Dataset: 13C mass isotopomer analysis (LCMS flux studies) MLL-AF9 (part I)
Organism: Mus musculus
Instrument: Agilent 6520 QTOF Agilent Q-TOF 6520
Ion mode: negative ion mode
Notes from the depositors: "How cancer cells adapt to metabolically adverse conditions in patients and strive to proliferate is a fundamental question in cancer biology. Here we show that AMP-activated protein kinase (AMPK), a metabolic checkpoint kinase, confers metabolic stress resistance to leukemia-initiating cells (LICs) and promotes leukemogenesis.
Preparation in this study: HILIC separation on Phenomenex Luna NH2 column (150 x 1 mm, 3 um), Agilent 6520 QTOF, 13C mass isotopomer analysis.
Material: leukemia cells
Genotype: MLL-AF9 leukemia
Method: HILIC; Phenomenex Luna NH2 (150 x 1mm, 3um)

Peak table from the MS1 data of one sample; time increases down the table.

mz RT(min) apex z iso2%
331.099 30.22 1.5e3 - -
660.556 30.24 2.6e3 - -
326.036 30.24 2.3e3 - -
588.536 30.24 2.1e3 - -
769.538 30.24 2.0e3 - -
1041.252 30.24 1.3e3 - -
467.136 30.25 1.6e3 - -
852.517 30.25 1.5e3 - -
814.562 30.27 3.0e3 - -
893.250 30.27 1.8e3 1 -
261.055 30.27 1.7e3 - -
347.092 30.27 1.3e3 - -
297.152 30.27 1.2e3 - -
799.559 30.29 1.6e3 - -
443.235 30.30 3.4e3 - -
207.068 30.32 3.6e3 - -
770.542 30.32 2.6e3 - -
445.228 30.32 1.8e3 - -
683.588 30.32 1.6e3 - -
949.218 30.32 1.5e3 - -
851.607 30.32 1.3e3 - -
849.607 30.34 5.2e3 - -
804.573 30.34 2.2e3 - -
359.118 30.35 1.5e3 - -
370.243 30.37 1.8e3 - -
864.606 30.39 2.6e3 1 -
423.088 30.39 1.3e3 - -
802.563 30.40 4.6e3 - -
257.922 30.42 1.4e3 - -
589.537 30.42 1.2e3 - -
798.554 30.44 3.9e3 - -
850.610 30.44 2.8e3 - -
119.035 30.47 2.9e3 - -
863.645 30.47 1.6e3 - -
852.508 30.47 1.5e3 - -
293.175 30.47 1.4e3 - -
249.974 30.47 1.4e3 - -
423.092 30.47 1.3e3 - -
904.304 30.49 2.1e3 - -
261.055 30.49 1.5e3 - -
441.263 30.50 2.7e3 - -
526.325 30.50 1.4e3 - -
271.152 30.50 1.4e3 - -
892.251 30.52 3.3e3 - -
803.567 30.52 2.7e3 - -
857.268 30.52 1.3e3 - -
854.508 30.52 1.3e3 - -
903.303 30.55 2.6e3 - -
359.113 30.55 1.6e3 - -
331.099 30.55 1.4e3 - -
347.091 30.55 1.2e3 - -
331.104 30.57 1.2e3 - -
407.155 30.60 1.6e3 - -
671.463 30.62 1.4e3 - -
880.608 30.64 1.3e3 - -
905.303 30.65 1.9e3 - -
846.627 30.67 3.4e3 - -
561.318 30.67 1.9e3 - -
702.515 30.69 3.4e3 - -
572.480 30.69 1.8e3 - -
746.559 30.70 2.3e3 - -
271.099 30.70 1.9e3 - -
465.145 30.72 5.0e3 - -
752.543 30.72 2.3e3 - -
257.924 30.74 1.4e3 - -
832.628 30.75 1.3e3 - -
359.116 30.77 1.4e3 - -
259.921 30.80 1.2e3 - -
877.598 30.82 1.4e3 - -
587.521 30.82 1.3e3 - -
479.173 30.84 1.3e3 - -
271.101 30.85 1.7e3 - -
330.079 30.85 1.6e3 - -
587.527 30.87 1.3e3 - -
868.604 30.87 1.3e3 - -
662.539 30.89 1.6e3 - -
678.507 30.89 1.2e3 - -
466.127 30.92 2.4e3 - -
325.183 30.92 1.8e3 - -
445.232 30.92 1.5e3 - -
248.043 30.92 1.3e3 - -
876.621 31.04 1.4e3 - -
466.124 31.05 2.0e3 - -
703.517 31.07 2.2e3 - -
526.320 31.07 2.2e3 - -
662.546 31.12 2.1e3 - -
331.096 31.15 1.6e3 - -
1163.304 31.15 1.3e3 1 -
516.152 31.15 1.2e3 - -
330.082 31.15 1.2e3 - -
767.546 31.17 1.4e3 - -
441.275 31.19 2.3e3 - -
527.316 31.20 2.7e3 - -
525.318 31.24 4.9e3 - -
629.544 31.24 1.3e3 - -
770.564 31.27 3.2e3 - -
401.047 31.27 2.1e3 - -
672.490 31.29 1.5e3 - -
328.036 31.30 1.3e3 - -
345.087 31.32 3.2e3 - -
776.564 31.32 1.4e3 - -
654.559 31.34 2.3e3 - -
331.102 31.34 1.5e3 - -
1161.305 31.34 1.3e3 - -
688.604 31.34 1.2e3 - -
657.569 31.35 3.7e3 - -
445.225 31.35 1.8e3 - -
687.596 31.35 1.7e3 - -
119.033 31.37 2.6e3 - -
439.282 31.37 2.4e3 1 -
259.918 31.37 1.4e3 - -
772.559 31.37 1.3e3 1 -
542.469 31.39 1.6e3 1 -
463.325 31.39 1.5e3 1 -
868.602 31.39 1.3e3 - -
850.640 31.42 1.9e3 - -
726.537 31.44 3.7e3 - -
466.139 31.44 2.1e3 - -
878.525 31.44 1.3e3 - -
588.513 31.44 1.2e3 - -
441.272 31.45 2.3e3 - -
539.322 31.45 1.7e3 - -
702.523 31.47 3.1e3 - -
330.081 31.47 1.3e3 - -
649.470 31.49 1.5e3 - -
663.528 31.50 1.3e3 - -
868.594 31.50 1.2e3 1 -
660.551 31.54 4.9e3 - -
771.569 31.54 1.7e3 - -
331.098 31.55 1.3e3 - -
259.920 31.55 1.3e3 - -
271.155 31.57 1.4e3 - -
655.555 31.57 1.2e3 - -
775.562 31.59 3.1e3 - -
289.056 31.59 2.5e3 - -
519.268 31.59 2.0e3 - -
702.522 31.60 2.8e3 - -
830.591 31.60 1.5e3 - -
232.924 31.62 1.6e3 - -
248.045 31.64 1.2e3 - -
736.526 31.67 1.5e3 - -
423.092 31.69 1.6e3 - -
776.570 31.69 1.5e3 - -
728.532 31.70 2.3e3 - -
665.300 31.70 1.3e3 - -
249.975 31.72 1.4e3 - -
803.574 31.72 1.3e3 - -
330.084 31.74 1.3e3 - -
248.043 31.74 1.3e3 - -
774.558 31.75 5.8e3 - -
445.229 31.75 1.5e3 - -
871.677 31.75 1.3e3 - -
599.444 31.79 2.5e3 - -
601.446 31.79 1.6e3 - -
525.141 31.79 1.3e3 - -
1027.361 31.80 2.4e3 - -
331.098 31.80 1.7e3 - -
359.116 31.80 1.4e3 - -
314.904 31.82 1.3e3 - -
400.050 31.87 1.4e3 - -
1026.362 31.89 4.2e3 - -
516.152 31.89 1.3e3 - -
444.236 31.90 1.3e3 - -
465.140 31.92 4.9e3 - -
729.539 31.94 1.5e3 - -
330.080 31.95 1.6e3 - -
249.974 31.95 1.5e3 - -
331.096 31.95 1.5e3 - -
687.594 31.97 1.9e3 1 -
776.572 32.00 1.6e3 - -
703.520 32.02 2.3e3 - -
257.923 32.02 2.0e3 - -
325.183 32.02 1.2e3 - -
329.091 32.04 2.0e3 - -
870.608 32.04 1.5e3 - -
516.156 32.05 1.6e3 - -
828.589 32.07 1.8e3 - -
655.558 32.07 1.5e3 - -
285.096 32.10 2.5e3 - -
331.101 32.12 1.6e3 - -
793.562 32.12 1.6e3 - -
393.273 32.14 1.4e3 - -
259.920 32.14 1.4e3 - -
832.633 32.15 1.9e3 - -
271.151 32.15 1.4e3 - -
516.152 32.17 1.6e3 - -
466.140 32.19 1.9e3 - -
851.652 32.20 1.2e3 - -
171.137 32.22 1.7e3 - -
672.567 32.22 1.3e3 - -
248.044 32.24 1.3e3 - -
326.034 32.27 2.4e3 - -
677.523 32.27 2.3e3 - -
672.584 32.27 1.2e3 - -
388.131 32.29 1.5e3 - -
271.152 32.30 1.3e3 - -
639.206 32.30 1.3e3 - -
259.921 32.34 1.9e3 - -
728.541 32.34 1.7e3 - -
370.240 32.35 1.2e3 - -
727.537 32.39 1.9e3 - -
687.602 32.42 2.1e3 - -
737.533 32.42 1.9e3 - -
690.630 32.42 1.3e3 - -
271.154 32.44 1.3e3 - -
702.522 32.47 2.2e3 - -
687.589 32.49 1.7e3 - -
519.270 32.50 1.8e3 - -
347.088 32.52 1.4e3 - -
444.238 32.52 1.3e3 - -
662.541 32.54 2.6e3 - -
271.099 32.54 2.0e3 - -
314.905 32.55 1.3e3 - -
465.145 32.57 4.7e3 - -
289.058 32.59 2.6e3 - -
736.531 32.59 2.5e3 - -
705.541 32.60 1.3e3 - -
198.952 32.60 1.2e3 - -
388.127 32.65 1.5e3 - -
210.931 32.65 1.4e3 - -
805.608 32.70 1.8e3 - -
370.242 32.70 1.3e3 - -
389.307 32.70 1.3e3 - -
677.530 32.72 2.2e3 - -
329.092 32.77 2.0e3 - -
672.585 32.77 1.2e3 - -
832.635 32.80 2.1e3 - -
649.474 32.80 1.3e3 - -
466.143 32.82 2.0e3 - -
824.584 32.82 1.5e3 - -
779.579 32.84 1.7e3 - -
702.512 32.85 2.0e3 - -
865.648 32.85 1.6e3 - -
261.058 32.85 1.5e3 - -
672.585 32.89 1.3e3 - -
700.513 32.90 2.0e3 - -
332.915 32.92 1.4e3 - -
784.566 32.95 1.3e3 - -
824.570 33.04 1.5e3 - -
702.521 33.05 1.9e3 - -
328.032 33.07 1.3e3 - -
312.907 33.09 2.4e3 - -
700.588 33.09 1.2e3 - -
274.051 33.10 2.2e3 - -
276.930 33.12 1.5e3 - -
465.151 33.17 4.3e3 - -
330.918 33.17 3.3e3 - -
261.056 33.17 1.8e3 - -
331.097 33.19 1.6e3 - -
703.517 33.20 1.9e3 - -
893.631 33.20 1.7e3 - -
625.458 33.20 1.5e3 1 -
778.579 33.22 2.7e3 - -
260.918 33.22 1.4e3 - -
654.561 33.24 2.1e3 - -
865.629 33.24 1.8e3 - -
249.973 33.25 1.4e3 - -
663.532 33.27 1.7e3 - -
655.558 33.29 1.3e3 - -
908.640 33.29 1.2e3 - -
311.170 33.30 1.4e3 - -
779.588 33.32 1.6e3 - -
722.515 33.32 1.3e3 - -
629.543 33.34 1.7e3 - -
248.042 33.34 1.4e3 - -
906.634 33.35 4.4e3 - -
257.923 33.35 2.0e3 - -
445.225 33.37 1.5e3 - -
698.174 33.39 1.3e3 - -
332.914 33.40 1.4e3 - -
672.584 33.42 1.7e3 - -
629.532 33.44 1.4e3 - -
331.101 33.45 1.4e3 - -
210.931 33.47 1.4e3 - -
289.058 33.49 2.2e3 - -
736.541 33.49 1.2e3 - -
733.571 33.50 1.6e3 - -
232.922 33.52 2.3e3 - -
629.539 33.55 1.7e3 - -
702.515 33.57 1.7e3 - -
445.231 33.57 1.3e3 - -
719.534 33.57 1.2e3 - -
401.052 33.62 1.6e3 - -
757.559 33.62 1.3e3 - -
276.932 33.64 1.2e3 - -
907.637 33.67 2.5e3 - -
671.610 33.67 1.3e3 - -
465.147 33.70 4.6e3 - -
675.336 33.70 1.6e3 - -
784.568 33.74 1.7e3 1 -
331.096 33.75 1.6e3 - -
719.531 33.79 1.3e3 1 -
359.120 33.82 1.3e3 - -
793.576 33.84 1.3e3 - -
666.296 33.84 1.3e3 - -
600.232 33.85 1.7e3 - -
821.606 33.87 2.1e3 - -
466.147 33.87 2.1e3 - -
331.101 33.89 1.5e3 - -
657.564 33.90 2.6e3 - -
289.059 33.90 2.5e3 - -
312.909 33.92 1.6e3 - -
784.567 33.95 1.7e3 - -
690.634 33.99 1.4e3 - -
674.485 34.02 1.9e3 - -
865.616 34.05 1.8e3 - -
271.151 34.05 1.3e3 - -
261.053 34.05 1.2e3 - -
312.906 34.07 1.6e3 - -
121.029 34.10 1.4e3 - -
865.628 34.12 1.9e3 - -
671.604 34.14 1.3e3 - -
776.559 34.15 1.4e3 - -
702.526 34.15 1.3e3 - -
702.516 34.25 1.5e3 - -
723.503 34.25 1.3e3 - -
629.526 34.32 1.6e3 - -
517.148 34.37 1.7e3 - -
679.539 34.37 1.7e3 - -
822.606 34.39 1.6e3 - -
657.560 34.40 2.5e3 - -
331.102 34.55 1.3e3 - -
703.526 34.57 1.4e3 - -
679.543 34.65 1.3e3 - -
466.153 34.67 1.7e3 - -
703.516 34.67 1.6e3 - -
714.184 34.67 1.3e3 - -
674.485 34.75 1.6e3 - -
331.098 34.75 1.3e3 - -
208.932 34.80 2.0e3 - -
466.145 34.84 1.7e3 - -
